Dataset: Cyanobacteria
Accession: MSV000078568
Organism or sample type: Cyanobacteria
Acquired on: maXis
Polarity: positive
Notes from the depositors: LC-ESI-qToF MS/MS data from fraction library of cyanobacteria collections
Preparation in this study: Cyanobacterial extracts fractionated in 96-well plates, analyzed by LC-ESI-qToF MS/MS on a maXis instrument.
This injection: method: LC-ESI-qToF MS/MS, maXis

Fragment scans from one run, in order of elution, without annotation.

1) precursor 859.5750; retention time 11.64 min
[195.0618,5],
[207.0993,10],
[226.9502,6],
[392.2115,6],
[430.9174,6],
[441.2968,8],
[501.3512,12],
[502.3572,13],
[551.4985,8],
[583.8596,6],
[586.4578,8],
[603.4564,6],
[743.4385,9],
[757.5926,100],
[758.5914,46],
[759.6031,11],
[841.6903,7],
[842.7013,7],
[855.5689,45],
[856.5717,35],
[857.5730,26],
[857.6677,6]

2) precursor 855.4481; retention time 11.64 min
[207.0977,9],
[226.9497,10],
[319.1559,5],
[489.3220,6],
[490.3482,6],
[491.3246,5],
[494.5571,10],
[501.3528,26],
[551.3541,13],
[551.4956,14],
[573.4810,12],
[585.4514,7],
[631.3224,13],
[645.4965,5],
[672.4800,5],
[705.5908,6],
[743.4435,20],
[744.4570,12],
[757.5925,100],
[758.5940,32],
[759.6010,7],
[852.7880,6]

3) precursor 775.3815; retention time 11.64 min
[90.9713,8],
[121.1080,10],
[131.0799,8],
[158.9659,8],
[185.0383,11],
[226.9519,26],
[239.2416,8],
[453.2904,8],
[472.9215,8],
[490.3129,8],
[495.2852,12],
[504.9241,8],
[519.3009,8],
[566.8853,10],
[599.5056,11],
[707.5026,100],
[707.6165,8],
[708.5034,33],
[709.5172,8],
[771.4815,32],
[772.4882,44],
[773.5150,84]

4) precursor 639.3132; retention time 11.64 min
[90.9751,55],
[123.0912,45],
[132.9936,48],
[138.1364,53],
[160.9654,45],
[200.9509,46],
[226.9491,100],
[270.9906,57],
[282.3196,49],
[283.2659,80],
[310.2752,46],
[311.2909,54],
[436.9738,48],
[437.9518,51],
[553.3186,56],
[569.3098,90],
[570.3178,58],
[573.3103,43],
[607.9094,46],
[636.5102,63],
[637.2864,64],
[637.3274,49]

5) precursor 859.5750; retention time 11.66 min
[207.0973,15],
[226.9476,19],
[362.9281,10],
[441.2991,15],
[479.3723,8],
[501.3470,18],
[502.3565,11],
[551.4929,11],
[552.5048,8],
[573.3707,10],
[573.4861,13],
[585.4518,10],
[631.3155,12],
[744.4568,16],
[745.4379,8],
[757.5924,100],
[758.5941,67],
[759.5987,31],
[841.6826,11],
[855.5684,58],
[856.5717,63],
[857.5688,20]

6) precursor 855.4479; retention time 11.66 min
[207.1012,10],
[226.9498,23],
[291.1889,9],
[430.9117,8],
[441.2946,17],
[494.5698,11],
[501.3516,25],
[547.4677,13],
[551.3504,16],
[551.4967,11],
[552.4988,11],
[573.3710,17],
[573.4810,11],
[583.8733,10],
[631.3193,24],
[687.5430,8],
[743.4466,18],
[744.4385,14],
[757.5911,100],
[758.5931,39],
[841.6843,14],
[853.5818,9]

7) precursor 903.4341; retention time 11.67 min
[226.9502,100],
[294.9378,15],
[362.9304,26],
[441.2959,14],
[459.2107,17],
[473.2361,20],
[495.5593,17],
[515.2387,25],
[561.2498,22],
[566.8883,17],
[575.2591,26],
[576.2644,19],
[601.2723,13],
[606.2812,21],
[622.2761,13],
[623.2806,51],
[634.8705,32],
[661.2958,72],
[770.8442,21],
[838.8280,13],
[900.5973,23],
[901.5859,62]

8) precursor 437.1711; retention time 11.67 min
[103.0370,65],
[167.0292,52],
[173.0823,39],
[193.0808,47],
[233.9891,42],
[270.9820,40],
[301.1392,67],
[304.9910,38],
[320.8705,100],
[357.1313,49],
[366.2414,52],
[367.2054,51],
[369.0073,47],
[371.1578,66],
[373.1390,39],
[433.5193,42],
[434.2789,76],
[435.2291,69],
[435.3938,45]

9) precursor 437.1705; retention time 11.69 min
[141.1601,57],
[149.0229,40],
[165.0091,48],
[184.8840,44],
[186.8860,41],
[191.0296,63],
[198.9757,53],
[251.0445,44],
[287.0283,49],
[300.9637,40],
[300.9913,53],
[302.1834,62],
[313.0818,40],
[320.8627,52],
[368.0263,44],
[375.2528,53],
[393.3027,46],
[434.1997,71],
[434.2648,90],
[434.3200,46],
[435.1528,52],
[435.2866,100]

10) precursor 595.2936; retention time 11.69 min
[120.0004,39],
[126.1273,44],
[158.9622,77],
[189.0934,48],
[217.1092,38],
[226.9526,68],
[242.9272,45],
[254.9753,42],
[265.2630,38],
[268.3016,45],
[469.9147,42],
[505.4965,41],
[525.2838,82],
[526.2921,53],
[554.3604,42],
[563.3255,52],
[564.3508,46],
[576.5018,57],
[592.5220,76],
[592.6220,39],
[593.3137,42],
[593.5234,100]

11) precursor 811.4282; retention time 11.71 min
[149.1081,15],
[161.1322,17],
[226.9500,72],
[265.9617,23],
[270.9713,17],
[299.1444,15],
[362.9312,17],
[401.3065,22],
[401.9326,24],
[445.2950,24],
[484.2261,17],
[498.9073,17],
[507.3320,37],
[508.3282,16],
[534.2606,27],
[535.2667,79],
[536.2743,51],
[587.2943,33],
[605.8871,18],
[672.6151,16],
[699.4183,100],
[700.4206,42]

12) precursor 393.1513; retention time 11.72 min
[133.0741,47],
[135.0068,61],
[158.9700,53],
[225.1183,46],
[226.9466,53],
[227.1649,55],
[241.0673,45],
[249.1538,56],
[325.1453,41],
[333.2461,45],
[375.1994,46],
[391.1909,100]

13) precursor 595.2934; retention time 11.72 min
[181.2018,38],
[186.0875,43],
[198.0593,42],
[226.9523,100],
[235.2517,57],
[254.2899,44],
[268.9608,38],
[271.1515,53],
[278.2955,39],
[282.3221,43],
[315.0993,51],
[331.8600,39],
[350.2308,39],
[362.9245,76],
[468.6912,40],
[492.5516,54],
[525.2864,77],
[526.2986,41],
[529.4758,39],
[534.5558,36],
[547.4308,42],
[593.5322,67]

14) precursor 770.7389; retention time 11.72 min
[108.0781,18],
[158.9629,58],
[214.1585,22],
[226.9499,100],
[227.9620,29],
[252.8799,16],
[254.1471,15],
[285.2146,17],
[362.9226,31],
[429.9776,15],
[430.9126,53],
[498.9050,89],
[533.2427,16],
[543.2652,31],
[544.2811,21],
[566.8895,45],
[596.8687,18],
[669.4915,18],
[707.4921,25],
[766.5211,17],
[767.5198,30],
[768.5266,29]

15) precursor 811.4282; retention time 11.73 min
[150.1279,27],
[226.9509,38],
[265.9563,23],
[430.9115,34],
[489.3116,34],
[494.5691,30],
[507.3261,80],
[534.2609,42],
[535.2711,45],
[536.2890,24],
[537.2647,28],
[537.9211,23],
[587.2957,76],
[588.2908,48],
[673.8813,20],
[699.4238,100],
[700.4228,61],
[701.4210,27],
[742.4502,19],
[743.4427,19],
[756.6734,20],
[809.5662,21]

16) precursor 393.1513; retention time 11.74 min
[158.9607,31],
[171.0576,27],
[172.1158,34],
[189.0852,25],
[226.9472,50],
[243.1199,29],
[252.8736,36],
[256.9653,27],
[340.3593,23],
[390.2276,26],
[390.2637,17],
[391.1920,100],
[391.2305,25],
[391.2796,41]

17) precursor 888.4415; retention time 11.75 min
[207.0497,25],
[226.9510,29],
[265.9621,41],
[294.2060,29],
[371.2441,23],
[469.3313,28],
[483.1672,23],
[489.3845,28],
[494.5682,33],
[573.4064,36],
[575.2518,29],
[583.8738,37],
[608.4255,23],
[685.4528,23],
[686.4689,25],
[755.5876,31],
[784.6171,29],
[884.7755,25],
[885.5558,100],
[885.7198,60],
[886.5554,75],
[886.7141,67]

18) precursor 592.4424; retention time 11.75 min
[173.0790,59],
[184.8898,64],
[233.9108,59],
[270.3167,76],
[310.3073,74],
[311.3105,59],
[355.2083,61],
[380.4321,59],
[398.3307,63],
[455.3141,100],
[463.2495,71],
[492.5500,57],
[522.4396,57],
[525.2891,69],
[526.2941,59],
[527.3262,76],
[537.3339,91],
[538.5892,60],
[552.4095,66],
[577.3583,89],
[589.3492,61],
[590.8854,86]

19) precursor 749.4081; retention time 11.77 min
[158.9628,79],
[227.9519,42],
[266.2858,40],
[270.9884,50],
[289.1435,42],
[291.1533,56],
[311.2538,44],
[362.9280,53],
[381.3145,41],
[430.9116,57],
[461.0049,48],
[474.9327,43],
[495.2886,100],
[499.3083,47],
[587.7808,42],
[613.1328,49],
[668.9681,42],
[677.3518,44],
[683.4259,74],
[703.9718,49],
[746.8456,66],
[747.8599,45]

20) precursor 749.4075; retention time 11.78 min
[123.1027,43],
[158.9622,59],
[166.0929,34],
[185.1582,37],
[203.0473,39],
[226.9515,59],
[302.2263,35],
[311.2558,31],
[352.2268,35],
[383.0846,33],
[393.2177,34],
[447.9046,31],
[495.2941,100],
[496.2983,49],
[511.9342,35],
[582.2468,33],
[596.3408,34],
[683.4368,42],
[746.5839,34],
[746.8370,77],
[747.5479,70],
[749.4069,35]

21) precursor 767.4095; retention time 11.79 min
[158.9647,23],
[226.9512,100],
[255.0177,17],
[285.1516,17],
[294.9410,23],
[362.9255,25],
[420.9173,19],
[430.9211,23],
[462.8527,17],
[463.3006,48],
[469.1278,19],
[498.8985,44],
[499.8983,25],
[543.2706,53],
[544.2725,23],
[566.8922,23],
[588.2685,17],
[634.8699,26],
[655.3947,68],
[656.4056,50],
[765.5233,23],
[765.8325,17]

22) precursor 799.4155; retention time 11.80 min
[115.0444,25],
[158.9624,45],
[226.9506,100],
[263.2362,34],
[362.9119,25],
[362.9435,26],
[419.2574,27],
[430.9092,44],
[441.3097,25],
[456.2966,27],
[497.3090,83],
[498.3131,57],
[498.9059,53],
[499.3086,25],
[532.8892,48],
[543.2943,25],
[544.2928,51],
[566.8798,43],
[593.9041,24],
[614.5430,24],
[728.4587,29],
[797.4862,30]

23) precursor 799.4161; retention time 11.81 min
[109.1045,13],
[130.1637,15],
[158.9638,26],
[200.9653,14],
[226.9503,67],
[301.2094,14],
[313.2726,24],
[325.2178,14],
[354.1441,14],
[362.9352,34],
[430.9133,19],
[456.8311,13],
[461.0681,14],
[497.3070,100],
[498.3039,24],
[498.9025,21],
[499.3145,21],
[543.2964,41],
[544.2965,39],
[594.8193,14],
[727.4777,14],
[795.7743,16]

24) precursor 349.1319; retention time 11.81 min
[94.0622,34],
[142.1170,37],
[207.1786,41],
[216.9278,33],
[218.1721,30],
[219.1696,33],
[248.1310,41],
[265.9606,33],
[266.0742,31],
[278.8592,30],
[324.0914,29],
[347.1262,100],
[347.1595,73]

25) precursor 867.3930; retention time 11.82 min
[181.0893,11],
[191.0327,11],
[226.9504,47],
[273.0322,12],
[294.9341,27],
[362.9227,11],
[379.9139,22],
[430.9191,19],
[497.3143,25],
[521.3123,11],
[533.2587,14],
[543.2832,27],
[552.5172,14],
[592.2672,16],
[593.2787,21],
[702.8534,17],
[799.5321,100],
[800.5354,61],
[801.5385,25],
[802.5195,15],
[821.4994,14],
[863.7051,18]

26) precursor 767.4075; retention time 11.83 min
[133.0870,9],
[158.9637,23],
[163.1162,9],
[226.9520,42],
[362.9251,20],
[418.1414,9],
[430.9120,37],
[446.2954,10],
[463.3060,40],
[498.9037,27],
[525.2603,9],
[543.2700,79],
[544.2750,19],
[566.8906,14],
[568.9470,9],
[629.0995,9],
[634.8726,28],
[655.3955,100],
[656.4000,24],
[702.8654,10],
[763.5757,10],
[764.5936,11]

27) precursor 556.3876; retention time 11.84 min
[158.9596,60],
[216.9179,25],
[217.0806,27],
[226.9566,34],
[262.2554,29],
[264.2602,34],
[265.9513,28],
[268.2895,27],
[285.1345,34],
[337.1994,28],
[347.1773,29],
[361.1208,25],
[430.1847,25],
[441.2196,32],
[521.5676,31],
[553.3781,27],
[553.4427,30],
[553.6055,74],
[553.8892,38],
[554.3799,100],
[554.5497,25],
[554.8816,56]

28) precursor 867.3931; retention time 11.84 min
[226.9495,21],
[227.9607,11],
[265.9643,8],
[289.1772,7],
[294.9463,8],
[299.0727,7],
[347.2070,7],
[488.9364,9],
[497.3053,19],
[498.3090,17],
[533.2745,9],
[566.8822,7],
[593.2714,14],
[611.4978,10],
[655.3945,7],
[799.5343,100],
[800.5398,29],
[801.5406,9],
[821.5162,10],
[863.7007,9],
[865.5713,8],
[865.6307,9]

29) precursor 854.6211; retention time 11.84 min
[158.9627,11],
[207.0961,39],
[226.9519,14],
[235.2033,8],
[365.1969,9],
[430.9138,9],
[441.2891,13],
[479.3730,9],
[491.3267,12],
[494.5711,10],
[547.4780,8],
[551.5013,20],
[573.3674,9],
[573.4867,14],
[576.1981,8],
[585.4469,14],
[603.4579,12],
[629.4359,8],
[757.5927,100],
[758.5958,27],
[825.3046,8],
[851.8149,9]

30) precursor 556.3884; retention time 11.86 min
[122.0950,59],
[158.9646,46],
[250.9478,42],
[263.2551,52],
[299.2552,40],
[322.3071,41],
[350.9507,46],
[352.8919,44],
[419.3835,45],
[423.2511,62],
[455.1792,42],
[487.3717,46],
[490.3412,60],
[517.4727,48],
[519.3301,43],
[520.3281,100],
[553.4542,53],
[553.6083,45],
[553.8380,57],
[553.8701,54],
[554.3759,80],
[554.8656,42]
